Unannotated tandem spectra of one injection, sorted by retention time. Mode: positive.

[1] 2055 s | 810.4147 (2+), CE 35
609.281|814
665.842|229
666.343|200
666.846|81
679.840|739
680.341|574
680.842|205
681.345|50
722.384|182
722.886|147
723.388|53
727.873|50
736.382|1000
736.883|698
737.385|264
787.905|156
788.406|111
792.896|45
793.393|73
994.486|79
1065.523|148
1066.525|80
1164.591|347
1165.595|225
1166.599|74
1221.613|161
1222.618|129
1223.616|46

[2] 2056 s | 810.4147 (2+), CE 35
609.281|1000
665.842|185
666.344|168
666.846|69
679.840|636
680.342|482
680.842|168
722.384|148
722.886|118
723.387|53
727.874|48
736.382|872
736.883|606
737.385|211
737.886|37
787.905|139
788.406|96
792.896|35
793.393|57
994.486|63
1065.524|125
1066.526|74
1164.591|292
1165.595|190
1166.599|63
1221.613|137
1222.618|103
1223.619|39

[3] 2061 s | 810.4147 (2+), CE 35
609.281|756
665.842|271
666.344|215
666.845|90
679.840|788
680.342|584
680.842|212
681.345|56
722.385|187
722.886|156
723.388|61
727.875|53
736.382|1000
736.883|724
737.385|275
737.887|63
787.905|144
788.406|112
793.394|66
994.488|81
1065.523|154
1066.526|91
1164.592|396
1165.596|249
1166.600|88
1221.613|193
1222.617|145
1223.620|56

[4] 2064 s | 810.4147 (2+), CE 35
609.281|806
665.842|312
666.344|221
666.846|87
679.840|811
680.342|601
680.842|211
681.345|62
722.385|193
722.886|156
723.388|66
727.874|57
736.382|1000
736.883|724
737.385|303
737.887|61
787.905|142
788.407|105
793.394|71
994.487|84
1065.523|176
1066.526|103
1164.591|403
1165.596|268
1166.600|87
1221.613|210
1222.618|150
1223.618|58

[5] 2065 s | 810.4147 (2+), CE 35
609.281|950
665.842|249
666.343|207
666.846|80
679.840|752
680.341|561
680.842|201
681.345|50
722.384|173
722.886|143
723.387|64
727.873|51
736.382|1000
736.883|707
737.384|263
737.887|53
787.905|159
788.406|103
792.897|48
793.393|72
994.487|75
1065.523|152
1066.525|82
1164.592|358
1165.596|223
1166.597|78
1221.613|164
1222.618|129

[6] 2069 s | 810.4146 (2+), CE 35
609.281|882
665.842|224
666.343|173
666.845|69
679.840|695
680.342|536
680.842|186
722.384|165
722.886|138
723.388|58
727.874|49
736.382|1000
736.883|674
737.385|238
787.905|154
788.406|106
788.908|41
793.394|71
793.895|40
994.487|75
1065.523|135
1066.525|81
1164.591|326
1165.596|213
1166.600|61
1221.612|154
1222.618|116
1223.617|42

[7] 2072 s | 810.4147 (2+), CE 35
609.281|906
665.842|264
666.344|214
666.846|89
679.840|811
680.342|603
680.842|229
681.344|62
722.384|188
722.886|151
723.387|62
727.874|57
736.382|1000
736.883|738
737.385|286
737.887|57
787.905|156
788.406|102
793.393|74
994.486|80
1065.523|155
1066.525|94
1164.591|377
1165.596|242
1166.599|88
1221.613|193
1222.617|137
1223.620|56

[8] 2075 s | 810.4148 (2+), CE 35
609.281|1000
665.842|210
666.343|174
666.845|75
679.840|628
680.341|502
680.842|173
722.384|155
722.886|118
723.388|50
727.873|48
736.382|860
736.882|618
737.385|219
737.887|36
787.905|133
788.407|86
792.897|37
793.394|60
994.487|65
1065.523|129
1066.526|72
1164.591|314
1165.596|194
1166.598|62
1221.613|145
1222.617|106
1223.617|40

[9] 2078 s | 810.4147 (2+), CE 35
609.281|875
665.842|236
666.344|184
666.846|76
679.840|723
680.342|542
680.842|206
681.344|52
722.384|179
722.886|143
723.387|59
727.874|57
736.382|1000
736.883|683
737.385|252
737.887|50
787.905|141
788.406|102
793.393|67
994.486|76
1065.523|147
1066.525|86
1164.591|344
1165.596|221
1166.598|79
1221.613|163
1222.617|122
1223.617|46

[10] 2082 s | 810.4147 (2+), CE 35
609.281|734
665.842|223
666.344|188
666.846|77
679.840|734
680.342|558
680.842|200
722.385|168
722.886|146
723.388|52
727.874|53
736.382|1000
736.883|690
737.385|232
737.887|46
787.905|153
788.407|115
788.908|45
793.394|78
994.487|74
1065.523|141
1066.526|82
1164.592|337
1165.596|207
1166.599|68
1221.614|163
1222.617|124
1223.618|47

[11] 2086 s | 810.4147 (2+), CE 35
609.281|765
665.842|247
666.344|203
666.846|80
679.840|737
680.342|557
680.842|198
681.345|55
722.384|185
722.886|146
723.387|61
727.874|55
736.382|1000
736.883|685
737.385|251
737.887|50
787.905|147
788.406|103
793.393|65
994.487|79
1065.523|153
1066.526|90
1164.591|359
1165.595|225
1166.598|70
1221.613|174
1222.617|123
1223.618|48

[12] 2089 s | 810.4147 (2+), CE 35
609.281|886
665.842|260
666.343|215
666.846|84
679.840|765
680.342|568
680.842|201
681.344|52
722.384|180
722.886|147
723.388|58
727.874|57
736.382|1000
736.883|689
737.385|261
737.886|52
787.905|146
788.406|99
793.393|65
994.487|80
1065.523|148
1066.526|83
1164.591|361
1165.596|233
1166.598|80
1221.613|179
1222.618|124
1223.618|50

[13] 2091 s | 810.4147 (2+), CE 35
609.281|1000
665.842|203
666.344|160
666.846|70
679.840|629
680.341|477
680.842|172
722.384|148
722.886|122
723.387|54
727.873|48
736.382|887
736.883|626
737.385|213
787.904|134
788.406|101
788.908|38
792.897|41
793.393|59
793.892|38
994.487|64
1065.523|130
1066.525|72
1164.591|294
1165.596|186
1166.599|60
1221.613|135
1222.617|104

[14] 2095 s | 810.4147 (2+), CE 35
609.281|800
665.842|302
666.344|238
666.846|93
679.840|800
680.342|628
680.842|228
681.345|60
722.385|200
722.886|160
723.388|65
727.873|54
736.382|1000
736.883|748
737.385|303
737.886|74
787.905|148
788.406|114
793.394|74
994.487|91
1065.523|173
1066.526|104
1164.591|412
1165.596|263
1166.599|94
1221.613|223
1222.618|158
1223.619|57

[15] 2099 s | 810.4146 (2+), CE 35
609.281|895
665.842|273
666.344|208
666.846|89
679.840|785
680.342|599
680.842|209
681.344|58
722.384|188
722.886|146
723.388|56
727.874|56
736.382|1000
736.883|696
737.385|266
737.886|53
787.905|158
788.407|117
793.394|73
994.487|83
1065.523|155
1066.525|94
1164.591|381
1165.595|242
1166.599|78
1221.613|195
1222.617|139
1223.621|55

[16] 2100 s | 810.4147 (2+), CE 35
609.281|1000
665.842|202
666.343|159
666.846|64
679.840|596
680.342|452
680.842|178
722.384|150
722.886|123
723.388|49
727.874|44
736.382|858
736.883|570
737.385|208
737.886|40
787.905|120
788.406|86
792.897|40
793.392|54
994.486|69
1065.523|119
1066.525|68
1164.591|278
1165.596|181
1166.598|61
1221.614|141
1222.618|102
1223.617|42

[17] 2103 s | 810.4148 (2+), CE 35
609.281|407
665.843|310
666.344|225
666.846|93
679.841|839
680.342|635
680.843|224
681.345|62
722.385|199
722.887|166
723.388|68
727.875|57
736.383|1000
736.883|748
737.385|320
737.887|76
787.906|143
788.407|105
793.394|73
994.488|92
1065.525|175
1066.527|111
1164.593|427
1165.597|272
1166.599|93
1221.615|234
1222.619|161
1223.619|65

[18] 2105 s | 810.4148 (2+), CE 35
609.281|1000
665.842|226
666.344|183
666.846|69
679.840|610
680.341|473
680.842|175
681.345|43
722.384|156
722.886|109
723.388|48
727.875|44
736.382|781
736.883|557
737.385|223
737.888|49
787.905|120
788.406|88
793.393|55
994.486|65
1065.523|131
1066.525|74
1164.591|301
1165.596|197
1166.600|68
1221.613|156
1222.617|107
1223.619|42

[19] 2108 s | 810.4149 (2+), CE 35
609.281|1000
665.842|211
666.344|168
666.846|61
679.840|590
680.341|465
680.842|162
681.344|46
722.384|146
722.886|111
723.387|48
727.874|45
736.382|777
736.883|571
737.385|212
737.886|48
787.905|112
788.407|85
793.393|57
994.486|63
1065.523|130
1066.525|71
1164.591|298
1165.595|188
1166.598|65
1221.613|152
1222.617|115
1223.619|40

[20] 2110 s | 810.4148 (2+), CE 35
609.281|1000
665.842|370
666.344|262
666.846|111
679.840|906
680.342|708
680.842|260
681.345|83
722.385|225
722.887|188
723.388|81
727.874|69
736.382|943
736.883|801
737.384|355
737.886|107
787.905|130
788.407|101
793.394|65
994.487|106
1065.523|212
1066.526|126
1164.591|492
1165.596|324
1166.599|112
1221.614|296
1222.618|196
1223.618|71

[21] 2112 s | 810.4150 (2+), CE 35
609.281|451
665.843|318
666.344|255
666.846|93
679.840|875
680.342|681
680.843|242
681.345|72
722.385|208
722.887|166
723.389|68
727.875|59
736.383|1000
736.883|814
737.385|354
737.887|86
787.905|131
788.407|110
793.394|68
994.488|97
1065.524|195
1066.526|117
1164.592|457
1165.597|294
1166.599|101
1221.614|270
1222.619|180
1223.619|67

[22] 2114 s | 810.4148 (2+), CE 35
609.281|385
665.843|367
666.344|266
666.846|108
679.841|905
680.342|718
680.843|273
681.345|80
722.385|218
722.887|181
723.389|83
727.875|72
736.383|1000
736.883|793
737.385|350
737.887|101
787.906|135
788.408|101
793.395|63
994.487|104
1065.524|218
1066.527|118
1164.593|490
1165.597|323
1166.600|113
1221.614|293
1222.619|193
1223.620|70

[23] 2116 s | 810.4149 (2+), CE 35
609.281|1000
665.842|180
666.343|139
666.845|59
679.840|511
680.341|396
680.842|146
681.345|37
722.385|122
722.886|100
723.389|41
727.873|39
736.382|681
736.882|487
737.384|186
737.887|41
787.905|106
788.406|78
788.907|33
793.394|50
994.486|56
1065.523|103
1066.526|63
1164.591|247
1165.596|165
1166.598|50
1221.613|126
1222.617|92

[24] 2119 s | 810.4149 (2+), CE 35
609.280|325
665.843|503
666.344|382
666.846|153
679.840|1000
680.342|796
680.842|318
681.345|108
722.385|251
722.887|211
723.388|87
727.874|74
736.382|769
736.883|614
737.384|277
737.886|90
810.416|112
994.487|151
995.489|80
1065.524|314
1066.526|182
1136.600|68
1164.591|715
1165.595|456
1166.599|161
1221.613|511
1222.617|352
1223.619|123

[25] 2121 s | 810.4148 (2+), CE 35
308.171|40
665.842|218
666.343|168
666.845|67
679.840|708
680.341|521
680.842|184
722.384|169
722.886|137
723.386|55
727.873|49
736.382|1000
736.882|666
737.384|241
787.905|152
788.406|99
788.907|43
793.391|67
793.894|44
810.415|565
994.486|70
1065.522|132
1066.525|70
1164.591|323
1165.595|202
1166.597|62
1221.612|149
1222.617|109

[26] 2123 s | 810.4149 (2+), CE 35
665.842|270
666.343|213
666.845|83
679.840|787
680.341|605
680.842|209
681.345|54
722.384|177
722.886|154
723.388|64
727.873|57
736.382|1000
736.882|702
737.384|279
737.885|56
787.905|155
788.406|112
793.394|71
810.415|815
994.486|82
1065.523|158
1066.526|98
1164.591|378
1165.596|238
1166.599|83
1221.613|195
1222.618|144
1223.617|61

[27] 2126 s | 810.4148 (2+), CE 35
308.172|43
665.842|229
666.343|187
666.846|74
679.840|750
680.341|545
680.842|194
722.384|167
722.886|143
723.388|57
727.874|51
736.382|1000
736.882|718
737.384|270
787.904|149
788.406|114
788.908|48
792.896|45
793.394|71
810.415|695
994.485|75
1065.522|143
1066.525|85
1164.591|338
1165.595|212
1166.598|68
1221.612|160
1222.617|116

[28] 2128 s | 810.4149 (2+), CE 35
308.172|30
665.842|160
666.343|128
666.845|55
679.840|521
680.341|391
680.842|144
722.384|121
722.886|104
723.386|40
727.872|34
736.382|734
736.882|527
737.385|192
787.905|115
788.406|78
788.907|36
793.393|53
793.895|30
810.415|1000
994.487|48
1065.523|102
1066.526|56
1164.591|242
1165.595|155
1166.600|47
1221.613|107
1222.616|79

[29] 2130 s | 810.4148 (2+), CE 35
665.842|234
666.343|190
666.845|74
679.840|735
680.341|546
680.842|192
681.345|43
722.384|171
722.886|136
723.388|53
727.874|53
736.382|1000
736.882|704
737.384|237
787.904|160
788.406|105
793.393|68
793.891|45
810.415|915
994.486|74
1065.523|152
1066.526|86
1164.591|349
1165.595|218
1166.598|66
1221.613|160
1222.618|125
1223.620|44

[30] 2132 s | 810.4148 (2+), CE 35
665.842|420
666.343|299
666.845|118
679.840|982
680.341|772
680.842|307
681.344|88
722.384|234
722.886|199
723.387|85
727.874|76
736.382|1000
736.882|826
737.384|398
737.886|120
787.905|126
788.407|98
810.415|235
994.486|118
995.488|62
1065.523|235
1066.525|131
1164.591|547
1165.595|353
1166.599|125
1221.613|348
1222.617|216
1223.618|87

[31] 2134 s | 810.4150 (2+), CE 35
665.842|214
666.343|174
666.845|59
679.840|690
680.341|523
680.842|185
722.384|165
722.886|125
723.388|48
727.872|56
736.382|981
736.882|669
737.384|246
787.904|148
788.405|104
788.907|43
792.896|37
793.393|70
793.892|44
810.415|1000
994.486|68
1065.522|133
1066.527|73
1164.591|315
1165.595|197
1166.600|59
1221.612|139
1222.618|99

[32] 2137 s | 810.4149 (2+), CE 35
665.842|264
666.343|217
666.846|84
679.840|760
680.341|574
680.842|217
681.345|52
722.384|180
722.886|153
723.388|58
727.872|56
736.382|1000
736.882|706
737.384|276
737.887|62
787.905|156
788.406|105
793.394|69
810.415|854
994.486|83
1065.522|155
1066.525|92
1164.591|372
1165.595|238
1166.597|78
1221.612|187
1222.617|134
1223.617|52

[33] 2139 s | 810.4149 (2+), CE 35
665.842|149
666.343|109
666.845|46
679.840|489
680.341|368
680.842|123
722.384|116
722.886|93
723.387|41
727.377|29
727.873|40
736.382|720
736.882|497
737.384|193
787.904|104
788.406|86
788.907|37
793.392|52
793.893|32
810.415|1000
994.485|52
1065.523|95
1066.525|54
1164.591|224
1165.595|143
1166.599|40
1221.613|101
1222.616|64

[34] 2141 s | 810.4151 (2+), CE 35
665.842|257
666.343|204
666.845|78
679.840|754
680.341|572
680.842|216
681.344|52
722.384|189
722.886|150
723.387|62
727.875|54
736.382|1000
736.882|710
737.384|274
737.887|51
787.904|147
788.406|107
792.897|51
793.394|70
810.415|857
994.487|78
1065.523|148
1066.526|92
1164.591|350
1165.595|232
1166.599|79
1221.613|173
1222.617|138

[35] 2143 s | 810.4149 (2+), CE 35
665.842|347
666.343|261
666.845|99
679.840|892
680.341|697
680.842|258
681.344|75
722.384|223
722.886|163
723.388|76
727.874|68
736.382|1000
736.882|805
737.384|346
737.886|93
787.904|130
788.406|114
793.394|69
810.415|624
994.486|104
1065.522|203
1066.525|113
1164.591|468
1165.595|309
1166.599|106
1221.612|274
1222.617|187
1223.618|68

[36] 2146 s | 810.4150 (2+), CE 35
665.842|434
666.343|312
666.845|123
679.840|1000
680.341|788
680.841|305
681.344|103
722.384|248
722.886|206
723.388|90
727.874|85
736.382|964
736.882|811
737.384|385
737.886|116
787.904|108
788.406|97
810.415|528
994.486|121
995.488|67
1065.523|248
1066.526|143
1164.591|569
1165.595|370
1166.598|131
1221.613|360
1222.617|237
1223.618|81

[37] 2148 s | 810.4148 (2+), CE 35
665.842|301
666.343|241
666.845|85
679.840|807
680.341|639
680.842|234
681.345|58
722.384|196
722.886|162
723.388|61
727.875|58
736.382|1000
736.882|755
737.384|320
737.886|83
787.904|151
788.406|114
793.393|66
810.415|514
994.486|87
1065.522|175
1066.525|109
1164.591|425
1165.595|264
1166.598|91
1221.613|220
1222.616|155
1223.618|60

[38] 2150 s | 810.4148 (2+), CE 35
665.842|282
666.343|213
666.845|90
679.840|790
680.341|604
680.842|228
681.344|67
722.384|185
722.886|162
723.388|60
727.873|56
736.382|1000
736.882|716
737.384|296
737.887|68
787.904|157
788.406|110
793.394|71
810.415|674
994.486|88
1065.523|173
1066.526|101
1164.591|388
1165.595|255
1166.599|83
1221.613|214
1222.617|151
1223.618|54

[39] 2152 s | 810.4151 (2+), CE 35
665.842|82
666.342|57
666.846|23
679.840|287
680.341|209
680.842|63
722.384|64
722.885|55
723.386|17
727.874|20
736.382|412
736.882|291
737.384|99
787.904|57
788.406|52
788.906|16
792.900|17
793.394|23
793.892|17
810.415|1000
994.486|29
1065.523|53
1066.527|25
1164.590|123
1165.595|75
1166.595|21
1221.612|55
1222.615|38

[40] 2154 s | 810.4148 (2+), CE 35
665.842|293
666.343|242
666.845|98
679.840|805
680.341|633
680.842|236
681.344|67
722.384|207
722.886|157
723.387|70
727.874|62
736.382|1000
736.882|769
737.384|309
737.886|78
787.905|141
788.406|110
793.394|72
810.415|777
994.487|93
1065.523|177
1066.525|99
1164.591|424
1165.595|272
1166.599|93
1221.613|230
1222.617|155
1223.618|58

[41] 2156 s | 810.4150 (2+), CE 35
665.842|293
666.343|226
666.845|89
679.840|803
680.341|610
680.842|224
681.344|65
722.384|195
722.886|149
723.387|66
727.874|57
736.382|1000
736.882|746
737.384|285
737.886|69
787.905|146
788.406|112
793.393|73
810.415|895
994.487|85
1065.522|172
1066.525|104
1164.591|398
1165.595|254
1166.597|84
1221.613|218
1222.617|158
1223.617|59

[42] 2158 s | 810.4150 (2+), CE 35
665.842|235
666.343|167
666.846|67
679.840|696
680.341|518
680.842|181
722.384|165
722.885|130
723.389|50
727.873|57
736.382|1000
736.882|697
737.384|260
787.905|148
788.406|115
788.906|47
792.896|46
793.392|69
793.895|46
810.415|783
994.487|69
1065.522|138
1066.525|73
1164.591|334
1165.595|199
1166.599|62
1221.613|148
1222.617|107

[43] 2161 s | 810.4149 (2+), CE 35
665.842|305
666.343|239
666.845|82
679.840|839
680.341|646
680.842|235
681.344|61
722.384|207
722.886|171
723.388|67
727.875|61
736.382|1000
736.882|750
737.384|335
737.886|69
787.905|138
788.406|106
793.394|61
810.415|512
994.486|92
1065.522|180
1066.525|112
1164.591|427
1165.595|278
1166.598|96
1221.612|231
1222.617|166
1223.618|58

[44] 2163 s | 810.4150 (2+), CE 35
665.842|197
666.343|166
666.846|58
679.839|698
680.341|499
680.842|171
722.384|168
722.885|129
723.388|44
727.871|49
736.382|1000
736.882|691
737.384|246
787.904|157
788.406|106
788.906|51
792.895|45
793.392|65
793.891|52
810.415|252
994.486|59
1065.521|126
1066.526|63
1164.590|310
1165.594|185
1166.602|54
1221.613|131
1222.616|93

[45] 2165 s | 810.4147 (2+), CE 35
308.171|42
665.840|228
666.342|173
666.844|62
679.838|716
680.340|538
680.841|190
722.383|172
722.885|141
723.385|50
727.375|41
727.872|51
736.380|1000
736.881|705
737.383|244
787.902|165
788.404|116
788.905|44
793.391|63
793.892|47
994.484|71
1065.521|141
1066.523|76
1164.589|323
1165.593|202
1166.599|61
1221.610|149
1222.616|99

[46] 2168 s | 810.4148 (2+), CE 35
609.281|615
665.843|419
666.344|313
666.846|121
679.840|1000
680.342|777
680.842|308
681.345|96
722.385|242
722.887|197
723.388|83
727.875|77
736.383|995
736.883|820
737.385|379
737.886|119
787.906|120
788.407|96
994.487|119
995.489|63
1065.524|237
1066.527|139
1164.592|563
1165.596|365
1166.600|132
1221.614|353
1222.618|228
1223.620|84

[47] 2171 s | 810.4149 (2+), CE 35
609.281|1000
665.842|71
666.343|53
666.846|21
679.840|230
680.341|178
680.842|61
722.384|53
722.886|44
736.382|342
736.883|237
737.384|88
787.905|56
788.406|44
793.392|23
994.486|22
1065.522|43
1066.524|23
1164.591|110
1165.595|65
1221.613|47
1222.617|33

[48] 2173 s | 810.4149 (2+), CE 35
609.281|720
665.842|238
666.344|200
666.846|71
679.840|741
680.342|563
680.843|199
722.385|170
722.886|152
723.388|57
727.874|54
736.382|1000
736.883|722
737.385|241
787.905|169
788.407|114
788.907|42
792.897|46
793.394|66
994.488|77
1065.524|146
1066.526|82
1164.592|350
1165.597|214
1166.599|69
1221.613|165
1222.619|116
1223.620|45

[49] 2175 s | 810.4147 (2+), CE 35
609.281|329
665.843|444
666.345|317
666.847|127
679.841|1000
680.343|820
680.843|311
681.345|103
722.386|249
722.888|205
723.389|99
727.876|82
736.383|873
736.884|727
737.385|353
737.887|114
787.907|91
788.408|73
994.488|133
995.490|71
1065.525|254
1066.528|150
1164.593|604
1165.597|392
1166.601|140
1221.615|392
1222.619|259
1223.621|91

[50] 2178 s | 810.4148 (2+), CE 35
609.281|806
665.842|322
666.344|248
666.845|91
679.840|848
680.342|667
680.842|241
681.345|72
722.385|218
722.886|153
723.387|66
727.874|58
736.382|1000
736.883|786
737.385|323
737.887|90
787.905|149
788.407|106
793.395|70
994.487|93
1065.523|186
1066.526|107
1164.591|440
1165.596|287
1166.599|97
1221.613|246
1222.618|172
1223.618|65

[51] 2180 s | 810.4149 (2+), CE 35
609.281|583
665.842|310
666.344|236
666.846|92
679.840|846
680.342|640
680.842|238
681.345|61
722.384|207
722.886|170
723.388|64
727.873|63
736.382|1000
736.883|783
737.385|317
737.886|70
787.904|143
788.407|112
793.394|69
994.487|90
1065.523|185
1066.525|103
1164.592|415
1165.596|278
1166.599|93
1221.613|231
1222.618|160
1223.619|59

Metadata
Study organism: Synechocystis sp. PCC 6803
MS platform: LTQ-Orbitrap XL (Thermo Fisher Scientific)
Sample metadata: strain: PCC 6803; organism: Synechocystis sp. PCC 6803
Data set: Synechocystis sp. metabolite analysis
